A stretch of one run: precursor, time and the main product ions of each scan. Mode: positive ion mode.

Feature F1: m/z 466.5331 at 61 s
(129.9908 16); (158.9643 17); (163.0902 17); (226.9524 50); (228.9597 17); (242.2368 16); (242.2805 30); (243.9434 16); (261.9118 16); (264.1292 16); (276.0402 15); (294.1091 17); (311.9207 15); (322.8727 16); (334.3154 16); (349.3491 16); (362.9204 54); (377.7850 15); (407.1727 17); (410.7708 18); (430.2938 24); (432.2694 16); (432.7619 17); (438.3816 16); (443.1573 16); (463.1782 18); (463.5037 19); (466.5357 999)

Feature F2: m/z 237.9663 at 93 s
(99.1296 75); (105.9299 79); (133.0511 77); (135.1205 79); (136.9194 79); (141.0013 72); (150.9473 142); (151.9220 89); (152.9786 94); (155.9740 77); (159.9511 75); (159.9711 77); (162.9728 999); (169.9498 92); (176.9600 84); (180.9832 302); (182.0822 72); (186.9400 85); (191.9802 87); (197.9882 82); (198.9949 72); (202.9559 79); (208.9938 82); (211.2093 85); (213.1428 84); (213.9715 87); (219.9383 79); (236.1910 79)

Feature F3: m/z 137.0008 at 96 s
(97.9960 471); (106.9462 83); (107.0009 999); (107.0366 32); (108.9923 89); (109.0121 49); (109.0682 57); (114.9868 84); (116.0053 731); (116.9069 87); (116.9693 64); (118.0026 73); (122.0821 70); (123.9993 62); (125.0116 181); (133.0281 64); (134.9539 62); (134.9793 79)

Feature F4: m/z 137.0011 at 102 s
(97.9950 297); (99.0010 69); (99.9876 83); (105.9791 77); (106.9996 995); (107.0987 68); (107.9989 80); (108.9458 55); (108.9915 75); (110.0099 71); (116.0056 999); (116.9350 75); (116.9723 83); (123.9896 55); (125.0128 204); (132.9365 65); (134.9172 60); (134.9762 136)

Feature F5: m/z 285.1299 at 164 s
(135.0677 47); (141.1246 45); (149.0563 53); (156.0267 52); (163.1111 43); (165.0302 55); (179.0049 43); (183.1101 44); (193.0826 45); (195.1041 48); (197.1179 47); (201.0529 46); (205.0691 44); (207.0967 70); (208.1753 43); (229.0888 82); (230.0115 50); (240.0512 46); (251.1254 105); (256.9914 54); (269.1349 68); (270.1475 44); (276.0999 48); (279.1008 50); (283.0813 67); (283.1169 250); (283.1490 104); (285.1321 999)

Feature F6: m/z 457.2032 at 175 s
(137.0663 69); (166.0900 69); (167.0404 79); (193.1182 69); (215.1438 83); (226.9577 67); (228.0744 73); (229.0975 82); (229.1336 102); (239.0812 74); (249.1176 70); (255.1089 66); (256.1494 73); (261.1284 71); (264.2065 86); (267.1324 74); (279.1667 76); (308.1044 74); (336.9328 76); (341.1359 71); (347.8586 66); (354.1524 70); (372.1888 70); (401.1867 77); (413.6998 66); (414.1330 82); (454.2207 67); (457.2057 999)

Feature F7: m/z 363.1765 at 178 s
(92.1209 112); (95.0880 101); (107.0880 95); (125.0935 104); (164.0624 104); (171.1187 104); (175.0724 99); (182.0932 92); (190.0580 198); (196.9845 101); (204.0919 106); (245.0814 113); (255.1153 99); (257.1569 94); (262.1017 103); (282.1441 92); (293.1131 140); (318.1799 94); (321.0775 92); (326.1707 94); (343.1718 94); (344.1531 97); (346.1627 151); (352.6709 97); (353.2804 108); (361.0333 142); (361.1599 266); (363.1765 999)

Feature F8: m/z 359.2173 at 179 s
(85.0586 93); (105.0674 86); (109.1017 80); (119.0812 126); (122.8488 93); (145.0787 80); (147.1114 85); (151.0771 83); (177.0926 80); (197.0767 95); (205.1139 80); (229.1186 85); (233.9212 85); (263.1014 88); (279.1880 85); (283.1560 91); (297.0788 96); (301.1073 85); (301.1748 131); (318.1550 101); (322.0897 90); (324.1072 95); (341.2078 91); (343.0833 93); (349.6762 98); (350.1639 81); (357.1756 151); (359.2173 999)

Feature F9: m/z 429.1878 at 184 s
(111.0415 81); (144.0977 124); (151.0626 80); (158.1318 73); (163.0877 81); (174.9962 81); (196.9958 76); (198.0839 89); (236.1640 84); (239.0569 75); (249.1054 84); (249.1462 72); (254.1184 78); (259.1525 72); (273.1546 96); (273.1776 80); (318.1305 81); (323.1462 314); (324.1548 123); (337.2548 73); (356.9260 80); (359.2194 94); (369.0973 81); (371.2163 73); (379.0316 76); (410.1771 75); (427.2164 172); (429.1893 999)

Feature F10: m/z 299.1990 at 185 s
(122.0715 348); (125.0980 322); (128.0670 322); (137.0562 506); (147.0777 322); (149.0992 405); (155.1231 354); (164.0227 341); (170.0402 594); (171.1218 354); (175.2042 360); (176.0192 335); (176.0588 354); (186.0339 999); (188.0162 373); (196.0918 322); (204.0096 348); (211.1115 417); (213.0417 329); (217.0223 398); (239.1892 329); (251.0188 341); (256.0541 322); (279.1538 329); (281.1901 639); (283.2049 519); (287.1574 335); (297.1621 468)

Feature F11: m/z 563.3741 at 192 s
(131.0844 102); (133.0949 100); (145.1003 92); (215.0271 109); (233.0545 118); (243.0983 100); (256.0857 109); (274.0563 92); (277.1402 107); (303.1501 96); (325.1434 85); (331.0843 87); (336.1771 96); (343.1311 105); (362.9288 87); (379.1590 96); (380.7029 87); (399.1205 98); (419.1703 92); (470.1034 100); (474.6971 105); (483.1288 107); (499.1606 102); (503.0944 87); (529.1989 89); (536.2548 94); (561.3063 148); (563.3761 999)

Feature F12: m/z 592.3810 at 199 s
(181.0477 55); (183.0751 52); (220.1059 54); (227.0751 48); (227.1291 46); (235.1335 55); (246.1898 48); (247.0777 63); (256.0129 49); (269.1371 50); (281.1791 53); (284.1839 999); (285.1875 223); (286.2040 50); (287.1070 49); (288.3020 46); (291.0932 55); (323.2198 46); (331.1887 175); (332.1815 65); (333.2245 45); (375.2019 48); (381.2319 50); (391.1933 46); (435.2374 46); (495.1324 54); (503.1043 51); (535.8407 51)

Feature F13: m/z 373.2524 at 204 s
(144.0573 77); (151.0432 86); (155.0811 79); (158.1044 79); (162.9710 76); (165.1300 84); (171.0774 90); (183.0779 84); (195.1179 118); (205.0972 90); (211.0683 84); (221.1021 125); (225.1211 90); (231.0451 77); (231.1001 174); (241.1603 97); (263.0923 81); (273.0530 109); (285.1437 121); (286.1556 100); (313.1349 79); (326.3403 83); (328.1566 86); (329.1578 83); (335.2189 91); (355.1824 121); (371.1853 151); (373.2579 999)

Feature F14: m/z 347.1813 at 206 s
(121.1124 83); (137.1012 85); (153.0699 85); (179.0472 87); (181.0675 94); (183.0876 87); (183.1448 104); (207.0985 124); (215.0651 90); (233.1092 83); (254.1245 94); (269.1628 82); (282.2024 90); (285.1943 85); (287.2010 102); (291.0893 118); (301.1461 101); (301.1782 87); (302.1439 110); (313.1798 135); (317.2079 109); (327.9234 93); (329.1246 83); (330.1725 98); (345.1625 105); (345.2021 230); (345.2416 118); (347.1827 999)

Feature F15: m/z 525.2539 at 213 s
(136.1244 112); (162.1360 99); (165.0864 105); (221.0900 116); (300.0020 116); (304.2048 110); (327.0666 103); (327.9850 101); (348.1896 120); (381.2784 105); (381.7098 129); (391.3742 134); (399.8251 99); (409.2123 136); (427.2279 114); (430.8371 116); (432.1329 99); (445.2084 142); (446.2544 153); (451.1405 105); (466.2199 118); (479.2703 114); (506.2694 116); (522.2568 127); (523.2251 145); (523.2875 110); (523.3287 120); (525.2562 999)

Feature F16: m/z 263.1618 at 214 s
(49.9632 76); (92.0294 73); (110.0267 84); (121.1037 76); (125.0580 84); (135.0816 89); (145.0669 71); (150.0346 71); (162.0119 84); (168.0298 84); (182.0800 89); (187.0248 76); (201.0049 95); (201.0528 75); (206.0786 75); (209.0231 76); (217.0722 78); (218.9705 78); (221.1581 79); (222.1121 73); (230.0945 82); (234.0676 89); (235.2108 81); (236.1121 78); (241.1106 84); (255.1378 75); (261.1311 241); (263.1634 999)

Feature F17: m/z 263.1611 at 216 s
(91.0564 64); (131.0868 70); (136.0873 51); (153.0381 82); (155.0859 66); (169.0322 48); (174.0734 51); (176.0773 83); (179.9647 52); (185.0433 55); (189.0552 48); (204.0921 54); (214.1017 59); (219.0942 94); (220.9303 47); (224.1336 82); (225.0462 58); (227.0810 55); (232.1776 66); (238.0027 59); (238.1009 47); (243.1292 51); (253.1866 55); (258.1187 80); (261.0977 56); (261.1427 119); (263.1600 999)

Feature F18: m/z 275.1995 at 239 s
(66.0503 511); (78.9961 556); (113.0575 556); (124.1138 647); (141.0724 500); (149.0609 602); (156.1334 443); (159.0841 511); (161.1718 658); (162.9732 477); (163.1460 500); (175.1409 511); (180.1354 500); (187.1484 556); (193.0796 545); (194.1485 522); (205.1224 500); (213.0037 443); (220.1734 500); (224.1632 477); (229.1578 443); (241.1950 500); (252.0602 624); (257.1825 500); (261.2260 999); (262.1597 465); (270.1530 477); (273.1445 602)

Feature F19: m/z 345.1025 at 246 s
(132.9915 23); (155.1029 22); (155.1277 22); (193.0628 21); (195.1729 21); (265.1772 999); (266.1828 151); (299.1550 34); (317.1615 24); (327.1667 22); (343.1839 26); (343.2202 40); (345.1028 98)

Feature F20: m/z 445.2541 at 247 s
(161.0988 35); (186.1658 45); (191.1022 36); (203.1068 36); (209.1441 38); (232.0942 36); (243.9310 38); (259.8900 34); (263.1244 36); (288.1715 37); (299.1540 35); (335.1859 35); (338.1410 50); (339.9723 37); (345.1120 45); (350.1681 38); (366.1174 36); (367.0829 38); (369.1048 40); (375.1965 46); (399.0496 43); (410.2871 36); (439.2782 36); (442.2127 35); (442.2589 55); (443.2378 44); (443.2795 89); (445.2564 999)

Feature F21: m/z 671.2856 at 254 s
(149.0901 72); (189.1344 59); (198.1818 56); (223.0880 59); (232.1289 56); (274.0807 66); (281.0988 79); (299.1051 92); (309.1252 82); (337.0966 92); (349.2025 63); (355.1270 54); (359.2258 62); (361.2022 59); (367.1291 78); (385.1459 161); (395.1700 56); (420.7733 59); (485.9635 55); (552.8898 55); (567.2567 122); (568.3168 54); (588.2394 68); (606.4205 61); (611.1344 56); (612.9720 63); (635.8107 66); (671.2869 999)

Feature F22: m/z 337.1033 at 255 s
(121.8933 31); (140.1214 28); (157.1047 29); (177.1297 32); (179.9644 75); (183.0451 30); (195.1452 31); (205.1421 50); (206.1462 34); (207.1597 35); (215.9912 31); (216.1024 29); (222.1415 32); (223.2195 29); (245.1163 31); (250.0231 28); (257.1249 31); (257.9745 49); (276.1259 28); (295.0515 38); (295.2054 31); (298.8858 31); (303.1501 35); (308.0171 35); (335.1674 32); (335.2228 51); (335.2582 46); (337.1038 999)

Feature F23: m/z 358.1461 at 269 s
(121.0622 26); (122.0697 54); (137.0562 35); (145.1005 20); (169.1151 20); (170.0382 32); (174.0236 24); (184.0763 33); (186.0327 305); (186.0627 20); (188.0257 47); (196.1127 37); (232.9486 22); (243.0695 24); (244.0806 95); (256.1637 29); (260.0768 35); (281.1993 49); (312.0299 20); (315.1798 28); (318.1804 25); (323.2735 21); (328.1349 46); (332.8944 20); (341.1658 20); (355.1763 22); (356.1874 30); (358.1487 999)

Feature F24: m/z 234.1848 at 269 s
(103.0436 69); (104.9575 51); (105.0359 83); (116.9095 53); (122.0546 56); (172.0732 56); (178.1268 60); (178.9224 65); (180.9914 70); (189.8826 56); (193.0550 48); (204.1036 56); (204.1320 64); (207.7878 65); (210.7532 82); (215.1063 61); (218.9794 45); (234.1846 999)

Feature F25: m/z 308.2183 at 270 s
(91.0546 84); (129.0714 75); (142.0768 75); (166.0109 73); (171.0592 88); (181.0933 82); (197.1358 84); (207.1659 73); (230.9543 73); (271.1784 102); (276.1629 75); (278.8649 73); (279.0179 116); (285.9214 86); (289.2153 88); (292.9264 84); (293.2194 73); (301.0995 73); (306.0929 77); (306.2008 94); (308.2202 999)

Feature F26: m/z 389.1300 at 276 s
(115.0617 57); (142.8889 57); (149.0949 57); (153.0554 54); (167.0378 56); (167.0661 58); (168.0794 87); (170.0919 51); (189.1015 53); (190.0908 51); (209.0977 53); (237.1342 56); (238.1528 69); (243.1469 60); (255.0517 55); (267.8909 54); (291.1983 142); (299.2022 71); (299.2334 55); (308.2182 86); (309.2113 145); (310.1970 61); (315.1766 74); (325.8831 53); (343.1717 65); (374.9507 63); (387.2490 54); (389.1318 999)

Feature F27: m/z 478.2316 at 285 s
(128.0311 66); (163.0777 57); (179.1035 56); (210.9266 65); (215.9829 60); (220.1354 76); (226.0596 56); (274.0930 57); (282.1948 60); (324.8965 57); (325.9017 65); (341.1979 57); (344.1537 67); (366.9519 79); (367.7682 62); (385.6942 61); (400.0721 61); (401.1974 65); (403.1991 58); (413.1099 57); (413.2878 58); (417.2908 76); (423.1164 56); (460.7148 60); (467.1575 61); (472.7359 57); (475.2892 55); (478.2335 999)

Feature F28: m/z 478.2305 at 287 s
(177.1248 13); (228.9835 13); (250.1779 13); (274.9471 27); (285.1411 13); (290.0348 13); (309.1855 15); (310.1626 13); (334.3085 15); (341.2323 13); (363.2026 14); (415.2971 13); (418.8641 16); (421.1864 13); (424.3495 13); (425.8349 13); (427.3065 15); (442.2574 16); (443.1410 15); (444.9737 13); (445.9145 15); (446.6713 14); (458.6624 14); (461.3686 13); (462.4636 17); (476.2557 33); (476.3388 13); (478.2339 999)

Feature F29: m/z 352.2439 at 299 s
(88.0768 68); (184.1348 56); (197.0210 62); (226.2092 96); (229.8606 68); (231.9048 53); (233.0761 74); (234.0707 65); (251.2050 52); (253.0631 72); (270.2433 483); (271.2445 97); (276.1164 84); (278.1174 88); (294.8538 78); (307.9128 65); (308.9789 71); (320.2533 72); (326.1711 52); (331.2116 62); (350.1812 82); (352.2448 999)

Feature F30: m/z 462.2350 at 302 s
(161.0962 60); (193.0771 51); (219.0972 50); (226.9491 50); (275.1880 49); (283.9023 60); (306.8835 50); (321.8723 51); (323.1196 49); (348.9179 50); (352.2417 63); (354.8650 53); (360.8434 51); (383.0915 49); (384.7762 53); (385.1765 63); (398.2073 50); (404.1986 53); (417.4736 61); (421.1291 72); (427.2980 52); (428.2396 78); (432.9278 49); (435.2332 51); (446.1964 52); (450.6632 53); (460.2263 51); (462.2389 999)

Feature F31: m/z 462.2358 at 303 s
(144.8849 20); (165.1325 28); (173.0850 24); (215.1385 20); (219.0971 26); (258.9701 22); (297.1514 24); (332.1496 24); (334.2721 22); (338.0926 25); (359.9179 27); (363.2519 24); (367.1693 20); (374.9013 21); (380.0516 26); (381.1465 25); (385.1004 22); (387.2123 20); (391.2170 32); (391.9574 24); (413.7128 24); (419.1793 22); (442.1821 28); (443.1870 21); (445.8683 24); (452.7190 20); (460.2194 31); (462.2388 999)

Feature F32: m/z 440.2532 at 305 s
(109.0667 72); (117.0409 88); (119.0692 75); (133.0999 91); (149.0567 86); (154.9598 69); (158.9641 71); (175.1124 77); (184.0514 115); (194.0742 66); (202.0622 97); (204.0613 68); (218.9178 69); (240.0862 69); (243.0370 71); (281.1597 68); (298.1268 83); (313.1739 92); (329.8553 99); (363.0399 74); (371.1706 69); (390.2309 71); (392.2967 83); (408.2287 999); (409.2274 231); (410.2289 228); (438.1973 69); (440.2576 106)

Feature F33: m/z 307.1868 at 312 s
(101.0011 68); (109.0685 61); (116.0509 128); (170.0219 71); (191.1102 59); (205.1053 64); (207.0985 80); (213.9575 64); (226.1640 66); (229.0855 67); (257.0740 59); (269.2118 59); (270.8863 61); (271.1681 63); (273.2169 64); (274.2079 73); (277.1455 59); (287.1950 61); (287.2193 88); (291.2490 60); (292.9326 60); (293.1677 71); (294.9081 61); (304.1594 61); (305.1099 59); (305.1560 190); (305.2387 60); (307.1884 999)

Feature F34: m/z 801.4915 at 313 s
(211.0679 66); (219.1352 73); (226.9488 70); (243.1233 90); (278.9275 82); (294.9969 73); (325.1579 81); (336.2648 97); (350.2347 93); (404.1621 93); (409.2995 81); (413.2107 62); (416.2175 70); (417.7740 66); (435.2451 70); (459.2031 82); (460.2485 86); (468.9048 64); (552.8148 90); (574.8304 77); (688.7264 70); (713.2587 68); (716.2862 110); (726.9678 64); (799.5287 75); (801.4952 999)

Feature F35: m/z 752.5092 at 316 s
(70.9448 265); (158.9612 260); (178.1218 298); (233.1866 469); (318.2369 260); (336.2461 375); (369.1737 226); (378.2376 265); (388.2542 281); (396.4219 237); (445.2376 265); (459.2436 260); (549.7825 276); (561.0059 232); (580.0817 237); (592.2430 237); (640.5419 309); (644.2797 320); (660.1317 248); (663.8030 309); (664.1158 270); (668.9353 243); (686.5088 232); (693.7341 270); (703.4041 243); (705.0762 248); (732.4086 265); (752.5112 999)

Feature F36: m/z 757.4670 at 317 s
(199.1532 10); (226.9554 10); (304.1706 12); (307.2048 9); (314.0479 11); (319.2004 10); (336.2491 28); (356.0850 10); (375.2177 10); (378.9006 9); (386.0386 9); (392.2927 11); (443.2469 9); (533.1956 9); (574.2022 9); (617.3655 10); (619.8603 10); (640.8203 9); (663.2405 9); (684.1814 17); (703.3297 9); (716.7676 10); (753.5879 10); (754.5182 14); (755.3207 11); (755.3987 10); (755.5122 10); (757.4721 999)

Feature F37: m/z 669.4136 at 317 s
(187.0986 49); (218.1117 49); (255.1732 54); (297.1757 45); (318.2447 37); (319.1720 40); (354.2097 37); (356.9116 46); (357.6941 39); (371.1770 42); (390.8474 43); (391.1912 45); (405.0679 35); (415.1961 41); (445.0370 35); (445.2722 46); (493.1687 35); (498.2021 36); (526.2973 39); (529.8004 47); (539.2281 36); (581.0468 40); (592.1522 44); (633.0102 35); (655.0755 39); (666.4786 39); (667.4065 43); (669.4172 999)

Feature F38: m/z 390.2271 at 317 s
(127.1119 94); (133.0677 64); (149.0225 69); (150.0324 70); (152.9522 100); (154.1260 82); (182.1018 87); (189.1678 105); (206.1239 92); (217.1693 72); (256.1756 92); (257.1385 85); (265.2079 72); (276.1929 69); (280.2623 62); (292.2049 62); (315.1811 67); (320.9629 79); (326.9232 75); (327.1823 62); (331.1638 67); (359.2088 72); (363.2371 92); (372.2168 62); (387.2224 64); (387.2556 75); (387.7277 82); (390.2299 999)

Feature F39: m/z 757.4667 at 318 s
(159.0848 25); (174.0451 27); (182.8898 22); (206.1193 28); (210.9676 25); (239.0560 20); (293.1314 20); (297.1556 22); (300.1064 23); (357.2319 25); (358.0486 30); (376.2020 23); (398.2799 23); (407.2062 20); (418.9604 25); (440.1851 24); (454.1822 26); (457.8200 27); (463.2483 26); (558.3290 30); (561.2484 23); (626.2447 24); (640.6803 26); (660.1444 20); (694.6176 25); (708.7723 20); (720.6956 22); (757.4699 999)

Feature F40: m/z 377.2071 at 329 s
(101.0032 66); (109.1039 63); (115.0554 69); (129.0689 64); (135.0468 61); (158.9612 74); (173.1298 84); (197.0936 79); (236.9200 63); (239.1861 64); (263.1274 78); (274.7653 84); (277.2020 64); (279.1970 69); (280.2821 69); (289.9734 59); (293.2130 54); (294.2115 66); (315.0497 91); (317.2082 59); (331.8600 68); (334.6684 96); (342.2141 64); (345.2286 63); (347.1244 74); (353.9019 73); (375.2382 45); (377.2085 999)

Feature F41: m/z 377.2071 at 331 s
(140.0722 51); (151.0285 60); (177.1591 52); (206.1073 55); (218.0380 55); (222.9732 54); (250.9591 81); (255.2076 58); (261.2168 74); (271.0505 70); (279.0542 55); (293.2079 59); (297.0999 69); (299.2030 71); (312.1389 66); (319.0471 73); (337.2148 48); (359.2121 70); (375.2467 99); (377.2074 999)

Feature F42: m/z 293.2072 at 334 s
(95.0881 25); (107.0845 25); (117.0709 29); (153.0899 27); (158.9584 50); (160.0849 39); (160.1329 83); (170.0117 30); (177.1326 33); (180.9807 27); (205.0885 27); (211.0393 26); (212.1422 27); (221.1087 31); (223.1307 35); (231.0812 25); (237.1071 29); (239.0786 33); (255.9555 29); (257.0839 32); (268.1259 29); (273.2327 36); (275.1948 32); (277.1459 25); (291.1581 41); (291.1898 173); (291.6910 32); (293.2100 999)

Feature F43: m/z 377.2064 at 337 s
(48.9332 54); (114.1095 59); (133.0970 56); (147.0100 53); (167.0825 56); (167.9883 54); (185.1352 51); (205.0655 54); (207.1454 58); (243.1326 51); (277.2286 59); (293.2075 552); (294.0987 57); (294.2160 123); (295.2178 58); (295.7187 50); (297.2607 52); (299.1475 53); (321.9183 51); (336.1553 51); (342.2434 53); (357.1777 56); (361.6714 65); (375.1369 80); (375.2076 82); (375.2484 56); (375.3363 56); (377.2112 999)

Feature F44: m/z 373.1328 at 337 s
(79.9738 55); (109.1059 57); (154.0614 53); (155.0673 58); (205.0512 51); (205.8328 69); (211.0795 61); (223.0948 53); (253.2212 75); (255.2171 51); (277.1024 55); (277.2284 72); (290.2479 50); (292.7419 50); (293.2080 999); (294.2114 142); (294.9594 51); (299.1991 64); (303.1745 58); (309.1620 67); (313.1766 64); (315.1979 50); (327.1899 89); (329.2186 53); (351.0285 60); (352.2451 50); (371.1571 92); (373.1319 76)

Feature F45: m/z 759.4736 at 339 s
(101.0553 79); (179.1035 71); (221.0695 74); (226.9432 84); (229.1100 74); (255.0363 77); (273.8130 71); (293.2124 82); (310.8639 72); (315.2514 69); (319.9081 66); (321.1513 95); (327.1856 67); (337.1089 87); (361.2353 999); (361.2880 102); (362.2418 204); (362.2821 84); (363.2452 67); (419.2498 85); (421.2307 595); (422.2384 99); (427.1254 69); (431.2731 72); (490.1057 69); (622.8610 74); (716.9106 67); (757.4767 122)

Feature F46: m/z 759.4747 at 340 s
(107.9639 78); (171.1214 73); (220.9361 75); (226.9520 91); (281.1991 76); (315.1415 69); (321.1420 158); (345.1694 84); (359.1779 69); (361.2342 999); (361.7207 78); (362.2359 291); (405.2032 66); (411.2629 66); (421.2297 311); (422.2424 78); (425.0873 71); (427.2319 82); (481.1977 71); (537.1355 92); (582.4040 91); (603.2100 78); (629.2690 82); (637.4128 71); (671.8157 69); (737.2586 75); (740.8348 87); (757.4529 126)

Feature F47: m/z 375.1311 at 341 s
(122.0583 23); (131.0298 24); (131.9975 29); (178.9355 24); (179.1033 23); (193.0963 24); (215.1149 25); (287.9301 23); (290.1090 25); (293.2090 999); (294.2119 242); (295.2101 30); (298.2499 31); (309.0451 24); (309.1784 34); (312.0472 30); (320.8802 27); (325.9768 26); (333.2064 23); (334.2644 24); (341.2106 27); (349.6615 32); (352.6562 23); (361.1380 25); (373.1388 58); (373.1695 28); (373.2342 102); (375.1346 72)

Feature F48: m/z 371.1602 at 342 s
(86.0970 79); (135.1139 70); (146.9860 64); (169.1253 64); (194.9731 77); (198.8044 76); (204.9259 59); (217.2069 74); (218.8467 64); (235.2046 61); (236.2098 67); (250.2248 74); (255.1886 65); (281.0089 62); (288.9137 67); (293.2081 999); (294.2139 74); (295.2125 65); (296.2084 71); (301.1681 59); (309.0556 68); (309.1641 59); (325.8726 61); (327.1887 59); (328.2048 64); (345.1940 64); (369.1621 59); (371.1602 76)

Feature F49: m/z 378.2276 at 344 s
(109.1060 280); (162.0601 302); (179.1034 273); (192.0525 360); (219.1060 360); (221.0398 323); (271.1520 360); (276.1561 266); (280.2057 259); (280.2634 266); (281.2327 331); (283.1919 280); (293.1646 302); (293.2008 345); (294.2140 625); (301.2202 280); (303.0952 287); (316.1070 259); (323.2270 252); (327.2539 273); (333.1704 525); (337.2111 295); (345.2101 669); (369.1969 259); (376.2241 309); (378.2299 999)

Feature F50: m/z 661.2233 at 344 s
(99.0468 8); (111.0459 8); (135.0517 9); (277.1058 61); (278.1133 16); (320.2749 8); (339.1584 15); (343.2189 13); (361.2393 18); (362.2570 16); (365.1994 8); (377.2128 8); (379.2801 8); (387.1888 8); (387.2681 8); (400.9605 8); (419.4036 9); (425.1237 25); (426.1304 15); (457.1039 11); (495.2832 9); (539.1884 23); (569.0820 10); (581.4016 10); (619.1615 9); (635.1798 8); (658.5128 9); (661.2281 999)

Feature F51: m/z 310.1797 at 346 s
(69.9094 35); (97.1034 39); (104.0622 33); (116.0503 36); (118.0787 40); (153.0899 34); (154.0690 36); (165.0532 35); (172.0653 38); (184.1673 36); (196.1031 39); (206.2159 51); (229.1551 47); (230.1383 44); (243.0957 34); (254.0995 45); (257.1605 34); (259.2616 40); (268.9184 43); (272.2969 43); (278.1938 43); (282.9876 36); (287.1106 47); (290.2516 35); (291.2426 42); (298.1883 36); (308.2899 41); (310.1813 999)

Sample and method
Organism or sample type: Cyanobacteria
Instrument: maXis
Preparation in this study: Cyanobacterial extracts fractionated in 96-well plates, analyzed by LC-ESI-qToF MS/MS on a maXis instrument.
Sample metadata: method: LC-ESI-qToF MS/MS, maXis
Dataset: Cyanobacteria
